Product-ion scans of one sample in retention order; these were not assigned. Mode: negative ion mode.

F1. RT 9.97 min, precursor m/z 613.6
283.3 / 100
284.3 / 15
285.3 / 1

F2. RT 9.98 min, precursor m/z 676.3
126.9 / 100
126.9 / 88

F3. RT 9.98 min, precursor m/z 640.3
126.9 / 100
283.3 / 28
161.1 / 6
309.3 / 3
315.1 / 3

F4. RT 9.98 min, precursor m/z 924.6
283.3 / 100
284.3 / 15
285.3 / 2

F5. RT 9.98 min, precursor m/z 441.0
365.2 / 100

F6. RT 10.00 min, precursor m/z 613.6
283.3 / 100
284.3 / 19

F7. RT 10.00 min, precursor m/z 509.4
509.3 / 100
126.9 / 92

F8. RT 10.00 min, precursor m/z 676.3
126.9 / 100

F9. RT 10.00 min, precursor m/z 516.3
473.4 / 100

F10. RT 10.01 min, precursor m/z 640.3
126.9 / 100
283.3 / 6
161.1 / 5
312.3 / 4
284.3 / 4
283.2 / 3

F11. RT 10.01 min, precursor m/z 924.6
283.3 / 100
284.3 / 19
126.9 / 1
283.1 / 1
285.3 / 1
641.6 / 1

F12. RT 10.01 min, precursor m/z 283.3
283.3 / 100
283.2 / 1
266.9 / 1

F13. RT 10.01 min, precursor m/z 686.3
312.3 / 100
641.6 / 28
313.3 / 25
391.0 / 16
476.3 / 16
516.3 / 15
456.3 / 12
642.6 / 12
476.3 / 10
517.3 / 10
477.3 / 9
496.3 / 9
179.6 / 8
126.9 / 8

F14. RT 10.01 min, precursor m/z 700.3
312.3 / 100
641.6 / 19
516.3 / 12
456.3 / 12
476.3 / 12
313.3 / 11
496.3 / 11
283.3 / 8
540.3 / 7
497.3 / 6
642.6 / 6
126.9 / 5
305.0 / 4
517.3 / 4

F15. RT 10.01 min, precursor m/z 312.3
221.1 / 100

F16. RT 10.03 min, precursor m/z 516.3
126.9 / 100

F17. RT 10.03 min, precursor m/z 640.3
126.9 / 100
283.3 / 11
309.3 / 10
312.3 / 8
255.2 / 6
161.1 / 6
283.2 / 5
276.2 / 4
596.5 / 4

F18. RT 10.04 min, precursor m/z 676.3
126.9 / 100
116.9 / 74

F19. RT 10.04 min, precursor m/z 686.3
312.3 / 100
641.6 / 33
496.3 / 22
126.9 / 20
476.3 / 19
313.3 / 16
516.3 / 11
416.2 / 10
391.0 / 9
456.3 / 8
477.3 / 8
341.1 / 8
305.0 / 7

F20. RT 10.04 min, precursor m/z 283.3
283.3 / 100
265.3 / 1

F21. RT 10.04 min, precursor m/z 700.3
312.3 / 100
313.3 / 29
641.6 / 21
476.3 / 21
456.3 / 18
496.3 / 17
516.3 / 16
497.3 / 7
642.6 / 6
517.3 / 6
283.3 / 5
540.3 / 5
285.0 / 5
305.0 / 5

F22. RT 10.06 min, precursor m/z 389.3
329.3 / 100
331.3 / 34

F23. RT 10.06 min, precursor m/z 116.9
100.9 / 100
116.9 / 65
116.9 / 65

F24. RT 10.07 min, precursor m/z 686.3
312.3 / 100
641.6 / 56
476.3 / 31
313.3 / 29
516.3 / 28
296.3 / 22
126.9 / 21
456.3 / 20
496.3 / 19
391.0 / 16
642.6 / 14
517.3 / 13
457.3 / 11

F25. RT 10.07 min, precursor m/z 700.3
312.3 / 100
313.3 / 26
641.6 / 24
496.3 / 16
516.3 / 14
476.3 / 12
456.3 / 11
642.6 / 10
312.3 / 7
540.3 / 7
517.3 / 5
557.3 / 4
427.3 / 3
559.4 / 3

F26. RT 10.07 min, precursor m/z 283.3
283.3 / 100
258.1 / 1
283.2 / 1

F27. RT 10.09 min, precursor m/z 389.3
343.3 / 100
329.3 / 95

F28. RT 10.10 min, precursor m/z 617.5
531.4 / 100
601.5 / 88
363.2 / 60
602.4 / 40
532.4 / 29
617.5 / 25
364.2 / 19
284.3 / 18
283.3 / 14
126.9 / 13
603.4 / 12
533.4 / 11

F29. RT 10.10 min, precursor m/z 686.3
312.3 / 100
641.6 / 96
476.3 / 50
313.3 / 47
516.3 / 36
642.6 / 35
642.6 / 28
496.3 / 21
126.9 / 18
315.2 / 16
457.3 / 16
134.9 / 15
305.9 / 15

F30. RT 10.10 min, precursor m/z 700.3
312.3 / 100
641.6 / 35
313.3 / 17
476.3 / 16
496.3 / 14
642.6 / 13
456.3 / 12
516.3 / 11
477.3 / 9
497.3 / 4
517.3 / 4
426.3 / 4
436.3 / 4
541.3 / 3

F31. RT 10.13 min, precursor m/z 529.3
529.5 / 100
391.2 / 18

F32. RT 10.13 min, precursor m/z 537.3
124.9 / 100
476.4 / 76
475.4 / 65
303.2 / 51

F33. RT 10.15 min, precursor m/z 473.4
473.4 / 100

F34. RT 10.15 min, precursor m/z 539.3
479.3 / 100

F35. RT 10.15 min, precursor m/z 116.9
100.9 / 100
116.9 / 93

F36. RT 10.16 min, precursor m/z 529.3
529.5 / 100
285.2 / 18
220.9 / 13

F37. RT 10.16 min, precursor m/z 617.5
601.5 / 100
531.4 / 99
363.2 / 81
126.9 / 43
617.5 / 42
532.4 / 39
602.5 / 35
283.3 / 29
364.2 / 24
285.3 / 20
284.3 / 14
533.4 / 12
603.4 / 12

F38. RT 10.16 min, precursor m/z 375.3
319.2 / 100

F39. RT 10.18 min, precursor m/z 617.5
363.2 / 100
531.4 / 59
617.5 / 46
601.4 / 44
602.5 / 37
532.4 / 34
364.2 / 31
126.9 / 21
603.4 / 15
532.4 / 13
365.2 / 12
284.3 / 9

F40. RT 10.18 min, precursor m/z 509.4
436.5 / 100
435.5 / 89
363.2 / 84

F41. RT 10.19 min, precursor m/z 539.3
179.1 / 100
537.3 / 88

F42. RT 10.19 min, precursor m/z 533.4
473.4 / 100
474.4 / 32
533.4 / 19
475.4 / 9
126.9 / 8
533.3 / 5
219.1 / 5
533.4 / 4
473.4 / 3
488.2 / 3

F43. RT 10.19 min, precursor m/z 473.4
473.4 / 100
473.3 / 17

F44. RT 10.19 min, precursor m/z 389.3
329.3 / 100
389.3 / 68

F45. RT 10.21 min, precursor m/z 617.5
601.4 / 100
531.4 / 95
363.2 / 64
602.5 / 43
532.4 / 31
617.5 / 28
364.2 / 25
284.3 / 16
603.5 / 14
197.2 / 10
221.1 / 10
531.3 / 10
141.0 / 9

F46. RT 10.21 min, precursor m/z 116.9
116.9 / 100

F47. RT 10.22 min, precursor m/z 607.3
126.9 / 100
502.3 / 60

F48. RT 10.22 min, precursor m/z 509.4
435.5 / 100
509.3 / 41
151.0 / 29
436.5 / 29

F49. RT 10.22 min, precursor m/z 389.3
329.3 / 100
330.3 / 63

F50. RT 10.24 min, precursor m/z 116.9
116.9 / 100

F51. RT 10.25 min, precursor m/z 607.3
126.9 / 100
253.2 / 48

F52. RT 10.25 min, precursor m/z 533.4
473.4 / 100
474.4 / 30
475.4 / 9
533.4 / 6
126.9 / 6
219.1 / 6
242.7 / 3

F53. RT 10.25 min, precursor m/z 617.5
601.5 / 100
531.4 / 66
363.2 / 62
602.5 / 44
617.5 / 39
532.4 / 30
364.2 / 28
533.4 / 21
284.3 / 20
283.3 / 16
124.9 / 12
365.2 / 10
126.9 / 9
197.0 / 9

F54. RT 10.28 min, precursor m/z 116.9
116.9 / 100
100.9 / 15

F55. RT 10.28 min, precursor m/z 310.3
310.3 / 100
221.1 / 52

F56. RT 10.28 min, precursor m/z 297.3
297.3 / 100
221.1 / 35

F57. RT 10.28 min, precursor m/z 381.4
381.4 / 100
284.3 / 43
283.3 / 18
126.9 / 16

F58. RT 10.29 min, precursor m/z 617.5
363.2 / 100
531.4 / 90
601.4 / 83
532.4 / 49
602.5 / 29
617.5 / 24
126.9 / 17
124.9 / 15
364.2 / 15
309.3 / 8
533.4 / 8
284.3 / 8

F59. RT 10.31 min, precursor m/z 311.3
311.3 / 100
311.3 / 2
235.1 / 2

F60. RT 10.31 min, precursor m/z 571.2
241.2 / 100

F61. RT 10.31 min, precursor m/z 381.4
381.4 / 100
284.3 / 10
126.9 / 9

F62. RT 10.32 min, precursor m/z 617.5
363.2 / 100
601.5 / 91
531.4 / 83
311.3 / 34
602.5 / 32
126.9 / 25
532.4 / 25
617.5 / 24
126.9 / 23
285.3 / 22
365.2 / 21
124.9 / 21
364.2 / 20
364.2 / 17

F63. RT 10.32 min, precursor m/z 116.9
116.9 / 100
100.9 / 98

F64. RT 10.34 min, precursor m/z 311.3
311.3 / 100
311.0 / 2
265.1 / 1

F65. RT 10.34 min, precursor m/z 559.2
126.9 / 100
124.9 / 97

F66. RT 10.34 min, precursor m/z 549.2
311.3 / 100
172.8 / 89
271.2 / 57
216.8 / 53

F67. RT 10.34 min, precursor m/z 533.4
473.4 / 100
474.4 / 30
533.4 / 10
475.4 / 8
126.9 / 6
124.9 / 3
347.3 / 3

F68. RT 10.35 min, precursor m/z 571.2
239.2 / 100
241.2 / 100
126.9 / 98
509.3 / 90

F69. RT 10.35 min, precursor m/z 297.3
297.3 / 100
221.1 / 50
297.2 / 18

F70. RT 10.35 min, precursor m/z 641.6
311.3 / 100
126.9 / 27
312.3 / 15
641.6 / 10
309.3 / 7
161.1 / 6
310.3 / 3
284.3 / 3

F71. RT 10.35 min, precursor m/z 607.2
113.0 / 100
126.9 / 87

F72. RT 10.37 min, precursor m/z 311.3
311.3 / 100
311.2 / 2

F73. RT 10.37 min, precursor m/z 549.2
114.9 / 100
533.4 / 79

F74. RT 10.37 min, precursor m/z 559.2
126.9 / 100
124.9 / 96
227.2 / 18
398.8 / 15
126.9 / 15

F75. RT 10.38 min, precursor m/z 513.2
411.3 / 100
468.2 / 77

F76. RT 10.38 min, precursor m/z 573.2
241.2 / 100

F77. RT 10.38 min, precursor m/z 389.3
329.3 / 100

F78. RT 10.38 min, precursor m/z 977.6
917.6 / 100
918.6 / 67
635.4 / 23
126.9 / 17
281.2 / 16
919.6 / 16
661.4 / 15
397.1 / 14
636.4 / 11
977.6 / 10

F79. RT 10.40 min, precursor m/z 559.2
124.9 / 100
126.9 / 91
202.9 / 11
496.2 / 11

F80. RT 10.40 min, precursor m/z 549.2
174.8 / 100
533.4 / 81
531.4 / 66
172.8 / 56

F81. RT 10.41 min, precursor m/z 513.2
223.2 / 100

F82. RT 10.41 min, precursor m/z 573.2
241.2 / 100
138.9 / 43

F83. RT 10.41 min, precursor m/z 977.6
917.6 / 100
918.6 / 55
126.9 / 30
919.6 / 19
977.6 / 13
281.2 / 12
661.4 / 10
116.9 / 9

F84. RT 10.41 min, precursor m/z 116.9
116.9 / 100
100.9 / 56

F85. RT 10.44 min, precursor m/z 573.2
241.2 / 100
250.8 / 81

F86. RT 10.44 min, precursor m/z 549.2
172.8 / 100
174.8 / 100
124.9 / 81
218.8 / 80
533.4 / 53

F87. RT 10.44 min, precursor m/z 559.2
126.9 / 100
124.9 / 85

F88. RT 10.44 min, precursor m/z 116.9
116.9 / 100
100.9 / 67

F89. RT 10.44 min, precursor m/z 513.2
468.3 / 100

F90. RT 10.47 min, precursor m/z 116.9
116.9 / 100
100.9 / 42

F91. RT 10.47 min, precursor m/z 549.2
174.8 / 100
172.8 / 61
533.3 / 43

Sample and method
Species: Asparagopsis taxiformis
Acquired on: Bruker timsTOF
Sampling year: 2021
Material: gametophyte thalli
Time: Summer
Sample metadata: sample source: sample; chromatography: Reversed phase; Phenomenex Kinetex C18 (50 x 2.1mm,1.7um)
Dataset: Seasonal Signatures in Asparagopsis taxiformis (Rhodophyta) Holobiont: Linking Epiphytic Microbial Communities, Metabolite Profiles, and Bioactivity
